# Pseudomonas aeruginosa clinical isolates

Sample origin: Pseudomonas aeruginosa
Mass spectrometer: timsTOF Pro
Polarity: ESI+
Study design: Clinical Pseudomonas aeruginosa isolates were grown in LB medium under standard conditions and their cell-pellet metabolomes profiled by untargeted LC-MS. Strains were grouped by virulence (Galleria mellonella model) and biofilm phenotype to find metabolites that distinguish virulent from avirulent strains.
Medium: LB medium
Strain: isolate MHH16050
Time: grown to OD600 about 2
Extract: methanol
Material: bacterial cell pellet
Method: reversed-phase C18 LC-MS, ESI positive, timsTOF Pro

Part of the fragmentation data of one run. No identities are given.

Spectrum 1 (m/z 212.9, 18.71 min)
[80.1,66] [90.5,45] [125.3,46] [153.1,77] [155.1,50] [167.0,77] [168.2,69] [169.0,339] [170.0,116] [171.0,115] [180.0,67] [197.9,119] [212.9,999] [212.9,52]

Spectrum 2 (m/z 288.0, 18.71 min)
[91.5,96] [127.2,119] [132.2,119] [132.2,142] [137.1,104] [146.1,91] [147.1,129] [161.0,101] [175.0,163] [185.9,127] [187.9,383] [202.9,119] [288.0,999] [288.0,106]

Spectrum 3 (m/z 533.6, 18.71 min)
[57.8,122] [83.6,113] [89.6,70] [91.5,95] [119.3,111] [120.3,92] [157.0,67] [194.8,221] [198.8,149] [200.8,73] [268.7,108] [438.1,78] [533.6,999] [533.7,86]

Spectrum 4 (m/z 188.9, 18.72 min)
[55.8,37] [79.6,40] [83.6,48] [89.5,48] [91.5,88] [97.5,35] [104.4,57] [106.4,37] [116.3,55] [118.3,85] [144.2,69] [169.0,119] [171.0,195] [189.0,999]

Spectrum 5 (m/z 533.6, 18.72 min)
[81.5,64] [127.3,68] [162.0,118] [194.8,136] [198.8,362] [200.8,102] [217.8,64] [266.6,66] [339.3,76] [354.2,92] [438.1,88] [533.5,60] [533.6,60] [533.6,999]

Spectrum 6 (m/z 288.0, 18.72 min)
[83.5,114] [93.5,143] [106.4,111] [130.3,128] [146.1,425] [146.2,154] [147.1,502] [175.0,428] [176.0,106] [186.9,154] [186.9,168] [245.4,123] [272.0,106] [288.0,999]

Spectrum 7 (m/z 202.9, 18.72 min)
[77.6,94] [78.6,79] [85.5,113] [92.5,79] [101.4,101] [103.4,126] [104.4,126] [105.4,104] [130.2,97] [130.2,85] [143.1,72] [184.9,999] [185.9,198] [202.9,572]

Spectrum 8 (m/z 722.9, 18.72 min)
[55.8,248] [57.8,108] [69.7,192] [71.7,122] [81.5,137] [81.6,347] [83.6,143] [91.5,134] [222.7,143] [298.0,117] [578.6,999] [579.6,460] [580.6,175] [581.6,157]

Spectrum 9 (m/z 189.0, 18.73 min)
[55.8,59] [70.7,50] [81.6,52] [87.6,63] [91.5,75] [92.5,51] [107.4,51] [117.3,144] [118.3,212] [143.2,100] [169.0,107] [170.0,58] [171.0,587] [189.0,999]

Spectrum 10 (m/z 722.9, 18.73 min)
[69.7,182] [70.7,105] [81.5,74] [95.5,123] [97.5,118] [107.4,68] [145.1,72] [250.8,77] [280.0,74] [311.1,83] [405.2,92] [578.6,999] [579.6,348] [580.6,96]

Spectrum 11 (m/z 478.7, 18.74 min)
[91.5,103] [184.9,56] [193.9,125] [198.9,54] [223.9,71] [256.8,80] [271.9,56] [312.1,66] [476.6,73] [478.7,999]

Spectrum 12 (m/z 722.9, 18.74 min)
[55.8,153] [67.7,166] [69.7,91] [79.6,88] [83.6,384] [95.5,179] [97.5,96] [133.2,99] [200.8,96] [244.6,106] [341.0,119] [578.6,999] [579.6,278] [580.6,88]

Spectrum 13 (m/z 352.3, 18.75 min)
[61.8,285] [75.6,214] [81.5,233] [81.6,999] [94.5,471] [99.5,126] [109.4,136] [121.3,133] [136.2,326] [150.1,169] [159.1,262] [172.0,207] [182.9,186] [193.9,269]

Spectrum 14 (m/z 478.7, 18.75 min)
[139.0,60] [169.0,69] [216.7,44] [260.9,73] [262.9,50] [266.9,35] [278.9,58] [324.2,30] [350.4,32] [354.4,42] [478.7,999]

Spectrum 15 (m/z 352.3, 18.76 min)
[61.8,216] [81.6,730] [81.6,269] [91.5,411] [94.5,193] [99.5,239] [119.3,256] [122.3,212] [136.2,242] [144.1,186] [159.1,375] [165.1,216] [172.0,760] [193.9,999]

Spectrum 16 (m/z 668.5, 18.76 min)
[91.5,84] [151.0,42] [156.9,43] [158.9,44] [194.6,36] [244.6,41] [258.8,41] [292.9,31] [343.3,35] [359.0,36] [531.5,98] [553.8,38] [668.3,41] [668.5,999]

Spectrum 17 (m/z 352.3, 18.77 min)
[61.8,523] [81.6,749] [91.5,162] [95.5,124] [99.5,179] [101.4,139] [130.2,284] [144.1,316] [146.1,160] [158.1,160] [159.1,310] [172.0,999] [185.9,254] [193.9,211]

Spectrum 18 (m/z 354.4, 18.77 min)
[61.8,174] [75.6,61] [81.6,79] [99.5,105] [101.4,64] [113.4,90] [117.3,73] [130.2,53] [159.1,287] [172.0,999] [173.0,126] [186.0,202] [194.9,57] [354.4,696]

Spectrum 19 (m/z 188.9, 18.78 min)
[55.8,94] [77.6,62] [91.5,171] [95.5,122] [117.3,81] [117.3,77] [118.3,175] [122.2,94] [132.2,68] [143.2,77] [144.2,86] [169.0,137] [171.0,541] [188.9,999]

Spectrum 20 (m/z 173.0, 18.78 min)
[67.7,220] [81.6,50] [86.6,46] [91.5,73] [91.5,90] [109.4,155] [110.4,184] [111.4,53] [117.3,224] [132.2,159] [144.2,63] [145.1,56] [158.1,61] [173.0,999]

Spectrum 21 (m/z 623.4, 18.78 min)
[159.1,42] [164.9,25] [165.1,36] [218.7,43] [246.7,31] [247.7,35] [382.6,25] [394.8,24] [417.5,39] [432.8,38] [623.3,36] [623.4,49] [623.4,999] [623.5,28]

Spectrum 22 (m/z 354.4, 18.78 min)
[61.8,120] [77.6,32] [81.5,80] [99.5,53] [113.4,71] [130.2,38] [144.1,46] [159.1,271] [172.0,824] [173.0,142] [186.0,99] [193.9,59] [194.9,45] [354.4,999]

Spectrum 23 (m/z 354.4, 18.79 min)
[61.8,83] [81.6,22] [99.5,26] [101.4,40] [130.2,44] [144.1,38] [158.0,39] [159.1,348] [172.0,999] [173.0,107] [174.0,21] [185.9,187] [187.0,26] [354.4,721]

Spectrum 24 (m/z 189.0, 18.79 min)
[83.6,103] [91.5,240] [107.4,103] [115.3,117] [116.3,101] [116.8,110] [118.3,139] [119.3,103] [143.2,163] [169.0,256] [171.0,565] [172.0,208] [174.0,105] [188.9,999]

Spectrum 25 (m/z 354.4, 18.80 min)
[61.8,72] [91.5,48] [99.5,45] [113.4,37] [130.2,36] [145.1,25] [158.1,32] [159.1,326] [172.0,799] [173.0,113] [186.0,137] [187.0,29] [193.9,23] [354.4,999]

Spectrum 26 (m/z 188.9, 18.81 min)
[65.7,114] [81.6,108] [83.6,78] [91.5,281] [97.5,120] [103.4,80] [105.4,97] [117.3,76] [118.3,237] [141.1,80] [143.2,114] [169.0,186] [171.0,365] [188.9,999]

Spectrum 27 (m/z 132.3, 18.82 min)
[46.9,114] [56.8,105] [69.7,75] [86.6,999] [89.6,118]

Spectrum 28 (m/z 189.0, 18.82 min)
[55.8,99] [89.5,160] [91.5,292] [101.5,76] [105.4,71] [116.3,145] [118.3,188] [122.2,101] [131.2,51] [143.2,140] [168.0,86] [169.0,375] [171.0,223] [189.0,999]

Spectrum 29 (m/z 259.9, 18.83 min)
[86.5,45] [104.4,114] [119.3,45] [128.2,55] [132.2,59] [133.2,125] [146.1,326] [147.1,138] [148.1,65] [175.0,156] [184.9,56] [187.9,70] [201.9,52] [259.9,999]

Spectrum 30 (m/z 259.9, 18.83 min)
[105.4,32] [106.4,39] [117.3,118] [118.3,55] [130.2,40] [132.2,37] [145.1,47] [146.1,377] [146.9,39] [147.1,470] [148.1,53] [175.0,333] [217.9,37] [259.9,999]
